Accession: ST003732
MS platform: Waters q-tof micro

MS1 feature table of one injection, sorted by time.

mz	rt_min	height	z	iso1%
698.557	3.79	1.8e3	-	-
810.516	3.79	1.7e3	-	-
862.567	3.79	1.7e3	-	-
721.538	3.79	1.7e3	-	-
597.484	3.79	1.5e3	-	-
760.505	3.79	3.1e3	-	-
785.590	3.79	1.8e3	1	48
794.573	3.79	3.9e3	1	61
870.531	3.79	3.4e3	-	-
908.619	3.79	1.6e3	1	73
788.596	3.79	1.5e3	-	-
769.555	3.80	6.6e3	-	-
810.596	3.80	3.8e3	1	37
896.540	3.80	2.5e3	-	-
714.536	3.80	2.1e3	-	-
810.530	3.80	1.8e3	-	-
845.576	3.80	1.7e3	-	-
845.529	3.80	3.5e3	-	-
749.542	3.80	1.6e3	-	-
815.615	3.81	1.9e3	-	-
790.604	3.81	1.4e3	-	-
797.518	3.82	1.7e3	-	-
313.274	3.82	1.5e3	-	-
814.548	3.82	7.2e3	1	64
662.510	3.82	5.0e3	1	40
726.506	3.82	4.2e3	-	-
879.575	3.82	2.8e3	1	35
725.555	3.82	1.5e3	-	-
770.509	3.83	2.1e3	-	-
738.531	3.83	9.1e3	-	-
819.578	3.83	3.4e3	-	-
818.501	3.83	1.6e3	-	-
738.541	3.83	6.3e3	-	-
878.572	3.83	5.3e3	-	-
742.538	3.83	3.6e3	-	-
734.566	3.83	2.2e3	-	-
862.553	3.84	3.9e3	-	-
704.586	3.84	4.5e3	-	-
734.552	3.84	1.8e3	-	-
736.587	3.85	9.2e3	1	44
776.556	3.85	4.5e3	1	43
816.594	3.85	2.5e3	-	-
664.525	3.85	1.4e3	-	-
339.290	3.85	8.2e3	1	25
695.534	3.85	2.7e3	-	-
748.533	3.85	1.6e3	-	-
750.510	3.85	1.6e3	-	-
741.571	3.85	1.5e3	-	-
746.515	3.85	4.3e3	1	58
760.516	3.85	2.7e3	-	-
910.550	3.85	1.8e3	-	-
773.540	3.85	1.4e3	-	-
815.541	3.86	2.2e3	-	-
796.509	3.86	1.8e3	-	-
774.549	3.86	1.4e3	-	-
775.549	3.86	2.9e3	-	-
845.589	3.86	2.4e3	-	-
814.598	3.86	2.3e3	-	-
911.559	3.86	1.9e3	1	55
797.535	3.86	1.9e3	-	-
782.491	3.86	1.7e3	-	-
760.582	3.86	1.6e3	-	-
817.584	3.86	1.5e3	-	-
837.544	3.86	1.3e3	-	-
904.591	3.86	1.1e4	1	56
721.585	3.86	8.0e3	1	40
727.516	3.86	6.9e3	-	-
722.584	3.86	3.2e3	-	-
870.536	3.86	2.2e3	-	-
909.548	3.87	4.3e3	-	-
788.533	3.87	3.4e3	1	62
829.677	3.87	2.5e3	1	57
791.585	3.87	1.7e3	-	-
794.503	3.87	7.4e3	-	-
844.586	3.87	4.1e3	-	-
854.570	3.87	7.1e3	-	-
1192.805	3.87	3.8e3	1	74
835.595	3.87	3.0e3	-	-
880.585	3.87	2.9e3	-	-
1193.792	3.87	1.9e3	-	-
906.591	3.87	1.9e3	-	-
614.520	3.88	5.8e3	-	-
890.577	3.88	3.7e3	-	-
878.565	3.88	2.3e3	-	-
786.585	3.88	2.2e3	-	-
916.590	3.88	2.0e3	1	61
802.534	3.88	1.9e3	-	-
840.623	3.88	1.8e3	1	66
677.554	3.88	1.6e3	-	-
760.496	3.88	1.4e3	-	-
820.524	3.88	1.1e4	1	53
873.549	3.88	8.2e3	1	46
639.536	3.88	6.6e3	1	51
776.526	3.88	5.6e3	1	53
895.536	3.88	1.9e3	-	-
708.500	3.88	1.4e3	1	30
688.499	3.88	8.4e3	-	-
715.515	3.88	6.6e3	1	38
899.566	3.88	3.7e3	1	39
855.571	3.89	3.9e3	-	-
817.590	3.89	2.4e3	-	-
850.549	3.89	1.4e3	-	-
715.511	3.89	6.9e3	1	36
872.545	3.89	6.4e3	-	-
816.571	3.89	5.7e3	-	-
573.489	3.89	1.4e3	-	-
701.551	3.90	2.0e3	-	-
791.546	3.90	8.7e3	-	-
897.577	3.90	2.2e3	-	-
774.561	3.90	1.6e3	-	-
589.520	3.91	7.8e3	1	47
808.505	3.91	2.7e3	1	63
861.542	3.91	2.2e3	-	-
637.556	3.91	1.9e3	-	-
871.569	3.91	6.7e3	-	-
872.559	3.91	6.4e3	-	-
756.482	3.91	4.2e3	1	42
702.484	3.91	3.2e3	-	-
585.522	3.91	2.6e3	1	36
845.550	3.91	2.5e3	-	-
823.543	3.91	1.4e3	-	-
611.542	3.91	8.9e3	1	40
792.550	3.91	3.3e3	-	-
849.551	3.92	2.6e3	-	-
831.696	3.92	2.0e3	-	-
746.504	3.92	2.1e3	-	-
761.511	3.92	1.9e3	1	70
754.534	3.92	2.0e3	-	-
843.574	3.92	1.6e3	-	-
708.549	3.92	1.3e3	-	-
816.560	3.93	8.3e3	1	55
810.530	3.93	2.9e3	-	-
597.489	3.93	2.5e3	-	-
837.541	3.93	2.0e3	-	-
786.512	3.93	3.8e3	-	-
834.521	3.93	3.3e3	-	-
782.496	3.93	2.9e3	-	-
722.561	3.93	2.0e3	-	-
889.581	3.93	1.5e3	-	-
623.502	3.94	2.7e3	1	56
734.505	3.94	1.6e3	-	-
602.545	3.94	1.4e3	-	-
775.547	3.94	1.3e3	-	-
836.544	3.94	4.3e3	-	-
823.525	3.94	2.9e3	1	55
897.554	3.94	2.1e3	-	-
850.549	3.94	1.4e3	-	-
811.530	3.94	1.3e3	-	-
776.556	3.95	5.4e3	-	-
760.514	3.95	4.6e3	1	43
802.597	3.95	2.0e3	-	-
787.516	3.95	1.7e3	-	-
725.557	3.95	6.0e3	1	42
734.567	3.95	5.9e3	1	31
728.523	3.95	3.6e3	1	49
815.537	3.95	2.4e3	-	-
829.679	3.95	5.5e3	1	58
728.514	3.95	3.6e3	1	49
835.526	3.95	2.0e3	-	-
774.549	3.95	2.0e3	1	59
563.505	3.96	4.8e3	1	35
777.562	3.96	2.7e3	-	-
735.571	3.96	2.6e3	-	-
810.522	3.96	2.4e3	-	-
748.560	3.96	2.3e3	-	-
615.536	3.96	1.8e3	1	42
814.606	3.96	1.3e3	-	-
688.514	3.96	5.1e3	-	-
830.682	3.96	3.2e3	1	61
575.504	3.96	2.5e3	-	-
823.512	3.96	1.7e3	-	-
806.834	3.96	1.6e3	-	-
748.548	3.97	2.8e3	-	-
884.614	3.97	1.8e3	-	-
788.548	3.97	2.7e3	1	75
602.527	3.97	2.5e3	-	-
623.380	3.97	2.2e3	-	-
772.532	3.97	7.7e3	1	48
793.590	3.97	4.8e3	-	-
623.391	3.97	2.7e3	-	-
776.522	3.97	2.3e3	-	-
636.499	3.98	3.1e3	-	-
802.562	3.98	2.5e3	-	-
928.595	3.99	1.0e4	1	54
814.542	3.99	7.7e3	1	54
715.567	3.99	5.4e3	-	-
688.493	3.99	4.8e3	-	-
721.549	3.99	4.1e3	-	-
589.520	3.99	3.5e3	-	-
786.588	3.99	2.4e3	-	-
812.607	3.99	1.5e3	-	-
756.481	3.99	1.3e3	-	-
760.580	4.00	6.5e3	1	43
795.505	4.00	2.1e3	-	-
812.559	4.00	1.9e3	-	-
799.594	4.00	1.7e3	-	-
161.134	4.00	1.7e3	-	-
736.522	4.00	1.6e3	-	-
909.550	4.00	7.0e3	1	60
777.613	4.00	6.5e3	1	73
754.533	4.00	3.9e3	-	-
768.497	4.00	2.8e3	-	-
760.505	4.00	1.9e3	-	-
884.537	4.00	1.3e3	-	-
935.560	4.00	6.9e3	1	56
873.541	4.00	2.1e3	-	-
620.464	4.00	1.4e3	-	-
696.498	4.01	1.1e4	1	41
767.563	4.01	9.7e3	-	-
807.029	4.01	5.0e3	-	-
864.625	4.01	4.6e3	1	58
666.640	4.01	1.6e3	1	68
715.588	4.01	1.5e3	-	-
908.618	4.01	4.0e3	1	44
723.513	4.01	2.1e3	-	-
494.566	4.01	2.1e3	-	-
871.616	4.01	2.0e3	-	-
883.531	4.01	1.8e3	-	-
803.655	4.01	1.5e3	-	-
896.542	4.01	6.4e3	1	65
802.545	4.01	2.3e3	1	70
467.410	4.02	1.6e3	1	47
922.559	4.02	4.4e3	1	63
769.570	4.02	1.8e3	-	-
722.566	4.02	1.6e3	-	-
873.553	4.02	1.7e3	-	-
928.588	4.03	2.7e3	-	-
754.524	4.03	2.7e3	-	-
879.582	4.04	2.3e3	-	-
882.589	4.04	1.5e3	-	-
769.490	4.04	1.4e3	-	-
589.511	4.04	1.3e3	-	-
930.609	4.04	8.0e3	1	48
812.589	4.04	2.3e3	-	-
907.606	4.04	1.7e3	-	-
676.530	4.04	1.5e3	-	-
832.840	4.04	1.3e3	-	-
726.506	4.04	3.1e3	1	36
832.884	4.04	2.9e3	-	-
928.606	4.04	1.7e3	1	79
861.552	4.05	8.4e3	1	60
773.578	4.05	4.4e3	-	-
847.555	4.05	4.2e3	-	-
891.642	4.05	2.1e3	-	-
906.600	4.05	4.5e3	-	-
878.578	4.05	4.1e3	-	-
786.583	4.05	3.8e3	-	-
692.554	4.05	2.3e3	-	-
817.579	4.05	2.2e3	-	-
599.504	4.05	1.4e3	1	50
875.564	4.05	1.4e3	-	-
676.496	4.05	2.8e3	-	-
782.497	4.05	2.0e3	-	-
932.617	4.05	1.9e3	1	24
760.581	4.05	1.9e3	-	-
837.535	4.05	1.9e3	-	-
767.544	4.06	7.7e3	1	65
816.555	4.06	5.6e3	-	-
686.559	4.06	3.7e3	1	46
719.596	4.06	3.5e3	-	-
822.592	4.06	3.3e3	-	-
768.568	4.06	3.0e3	-	-
800.562	4.06	1.5e3	1	72
689.557	4.06	1.4e3	-	-
769.528	4.06	1.3e3	-	-
556.534	4.06	5.3e3	1	41
668.548	4.06	4.1e3	1	36
786.534	4.06	3.5e3	1	49
796.514	4.06	1.7e3	-	-
810.512	4.06	1.5e3	-	-
736.586	4.06	9.8e3	1	42
728.573	4.06	2.8e3	-	-
890.566	4.06	1.6e3	-	-
828.626	4.06	1.3e3	-	-
753.528	4.07	1.0e4	-	-
847.541	4.07	3.8e3	1	53
846.610	4.07	3.5e3	-	-
760.518	4.07	2.8e3	-	-
814.552	4.07	2.1e3	-	-
863.556	4.07	1.8e3	-	-
899.559	4.07	1.7e3	-	-
890.627	4.07	1.6e3	-	-
814.614	4.07	1.5e3	-	-
709.548	4.07	1.4e3	-	-
847.603	4.07	2.2e3	1	62
712.528	4.07	2.2e3	-	-
812.603	4.07	1.9e3	-	-
762.518	4.07	1.4e3	-	-
793.556	4.07	6.6e3	-	-
702.542	4.07	6.0e3	-	-
715.564	4.07	3.1e3	-	-
808.509	4.07	2.4e3	-	-
886.613	4.07	1.9e3	-	-
845.537	4.07	1.5e3	-	-
818.600	4.08	4.3e3	-	-
840.620	4.08	2.0e3	-	-
831.694	4.08	1.4e3	-	-
882.582	4.08	1.4e3	-	-
767.535	4.08	4.0e3	-	-
607.392	4.08	3.6e3	1	47
813.549	4.08	2.5e3	-	-
798.546	4.08	2.3e3	-	-
861.605	4.08	2.1e3	-	-
834.513	4.08	1.5e3	-	-
914.575	4.09	2.8e3	-	-
862.558	4.09	2.2e3	-	-
703.502	4.09	2.1e3	-	-
605.317	4.09	4.4e3	-	-
338.342	4.09	3.0e3	-	-
816.589	4.09	2.8e3	-	-
763.609	4.09	1.7e3	-	-
820.521	4.09	6.4e3	1	49
724.516	4.09	2.2e3	-	-
781.554	4.09	2.1e3	-	-
898.583	4.09	1.7e3	-	-
622.479	4.09	1.6e3	-	-
708.266	4.10	4.9e3	1	29
679.551	4.10	1.6e3	-	-
417.158	4.10	1.4e3	-	-
702.503	4.10	5.9e3	-	-
651.529	4.10	3.6e3	-	-
713.551	4.10	2.8e3	-	-
760.579	4.10	2.1e3	-	-
873.547	4.10	2.0e3	-	-
774.556	4.10	1.6e3	-	-
840.571	4.10	1.4e3	-	-
762.599	4.10	3.8e3	-	-
191.180	4.10	2.9e3	-	-
896.563	4.10	2.4e3	-	-
822.526	4.10	2.4e3	-	-
810.521	4.10	1.9e3	-	-
409.382	4.11	4.3e3	-	-
191.181	4.11	2.6e3	1	17
736.527	4.11	2.6e3	1	24
724.527	4.11	1.9e3	-	-
102.128	4.11	1.6e3	-	-
678.541	4.11	3.3e3	-	-
778.600	4.11	2.2e3	-	-
410.388	4.11	2.0e3	-	-
688.529	4.11	1.5e3	-	-
760.512	4.11	2.9e3	1	62
898.552	4.11	2.6e3	-	-
823.524	4.11	1.3e3	1	75
882.596	4.12	2.4e3	1	34
551.504	4.12	6.3e3	1	38
818.575	4.12	4.2e3	-	-
750.555	4.12	3.9e3	1	39
859.525	4.12	3.7e3	1	64
814.563	4.12	2.9e3	1	48
857.581	4.12	2.4e3	-	-
858.519	4.12	1.7e3	-	-
817.609	4.12	1.6e3	-	-
779.596	4.12	1.6e3	-	-
544.455	4.12	1.4e3	-	-
788.555	4.12	1.1e4	1	52
615.535	4.12	4.0e3	1	47
811.524	4.12	1.7e3	-	-
875.558	4.12	1.7e3	1	61
770.496	4.13	1.9e3	-	-
762.517	4.13	1.6e3	-	-
586.440	4.13	9.5e3	1	43
579.525	4.13	6.5e3	1	16
798.584	4.13	1.8e3	-	-
847.556	4.13	1.8e3	-	-
796.504	4.13	1.5e3	-	-
676.529	4.14	4.1e3	1	26
885.546	4.14	3.8e3	1	41
753.557	4.14	3.4e3	-	-
880.590	4.14	1.0e4	1	54
786.509	4.14	5.6e3	1	42
760.528	4.14	4.5e3	-	-
742.521	4.14	2.0e3	-	-
780.575	4.14	1.9e3	-	-
780.536	4.14	1.7e3	-	-
911.552	4.14	1.5e3	-	-
744.485	4.14	3.6e3	1	53
774.542	4.14	2.5e3	-	-
623.503	4.15	5.9e3	1	50
812.526	4.15	5.8e3	1	65
649.519	4.15	5.5e3	1	55
625.519	4.15	1.8e3	-	-
909.547	4.15	1.1e4	1	50
930.608	4.15	8.7e3	1	46
769.565	4.15	1.4e3	-	-
341.305	4.16	2.9e3	1	26
583.323	4.16	2.1e3	-	-
787.537	4.16	1.4e3	-	-
816.557	4.17	7.6e3	1	45
707.170	4.17	4.5e3	-	-
371.263	4.17	1.4e3	2	48
862.626	4.18	7.6e3	1	35
703.100	4.18	1.5e3	-	-
685.565	4.18	3.8e3	-	-
704.291	4.18	1.9e3	-	-
641.546	4.18	1.4e3	-	-
705.350	4.18	3.9e3	-	-
704.356	4.18	3.2e3	-	-
704.500	4.18	2.1e3	3	197
707.467	4.18	1.9e3	-	-
704.712	4.18	1.8e3	-	-
